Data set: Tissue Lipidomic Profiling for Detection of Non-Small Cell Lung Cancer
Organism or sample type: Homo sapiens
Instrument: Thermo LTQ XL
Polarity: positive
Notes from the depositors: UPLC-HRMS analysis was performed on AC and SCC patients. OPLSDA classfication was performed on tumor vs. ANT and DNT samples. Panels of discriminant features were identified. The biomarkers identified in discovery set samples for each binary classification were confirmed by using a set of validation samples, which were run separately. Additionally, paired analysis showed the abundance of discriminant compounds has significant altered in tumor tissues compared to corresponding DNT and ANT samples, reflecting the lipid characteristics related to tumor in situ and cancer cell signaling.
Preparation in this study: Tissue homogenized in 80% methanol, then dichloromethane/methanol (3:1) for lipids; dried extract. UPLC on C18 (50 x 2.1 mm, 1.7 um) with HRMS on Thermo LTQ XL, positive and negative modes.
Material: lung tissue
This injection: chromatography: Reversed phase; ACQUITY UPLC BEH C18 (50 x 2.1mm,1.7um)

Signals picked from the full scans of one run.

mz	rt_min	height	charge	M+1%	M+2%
679.6760	14.77	3.5e6	-	-	-
892.7338	14.84	4.2e6	-	-	-
274.2725	14.86	4.0e6	-	-	-
842.7173	14.88	4.2e6	-	-	-
102.1275	14.88	3.3e6	-	-	-
623.4996	14.94	4.4e6	-	-	-
573.4842	14.96	4.0e6	-	-	-
520.5065	15.04	3.4e6	-	-	-
969.8293	15.14	3.7e6	-	-	-
998.8096	15.24	4.1e6	-	-	-
858.7488	15.26	4.4e6	-	-	-
119.1061	15.31	2.5e6	-	-	-
901.7198	15.33	4.2e6	-	-	-
1000.8244	15.37	3.1e6	-	-	-
575.4988	15.47	3.6e6	-	-	-
716.6280	15.55	4.5e6	-	-	-
102.7535	15.59	2.8e6	-	-	-
575.4985	15.71	4.6e6	-	-	-
104.1147	15.75	2.2e6	-	-	-
854.7217	15.77	3.3e6	-	-	-
368.4223	15.79	3.2e6	-	-	-
102.9775	15.87	2.4e6	-	-	-
931.7647	15.89	3.9e6	-	-	-
330.3339	15.93	2.8e6	-	-	-
603.5293	15.95	4.2e6	-	-	-
932.7680	15.95	3.0e6	-	-	-
100.4222	15.99	3.1e6	-	-	-
551.4992	16.03	4.1e6	-	-	-
746.6742	16.09	3.0e6	-	-	-
980.8564	16.15	3.3e6	-	-	-
956.8562	16.23	4.2e6	1	94	-
883.7666	16.27	4.0e6	-	-	-
368.4237	16.29	2.9e6	-	-	-
909.7811	16.31	4.6e6	-	-	-
958.8745	16.52	3.5e6	-	-	-
130.1588	16.84	2.5e6	-	-	-
350.3410	16.92	1.7e6	-	-	-
415.2103	16.94	3.5e6	-	-	-
172.1327	17.00	2.4e6	-	-	-
599.5014	17.12	3.6e6	-	-	-
172.1329	17.22	2.0e6	-	-	-
368.4242	17.24	3.4e6	-	-	-
443.3947	17.26	2.2e6	-	-	-
330.3357	17.49	2.2e6	-	-	-
130.1588	17.49	2.1e6	-	-	-
256.2626	17.51	4.3e6	-	-	-
104.1152	17.55	3.4e6	-	-	-
443.3945	17.61	3.4e6	-	-	-
358.3666	17.73	2.5e6	-	-	-
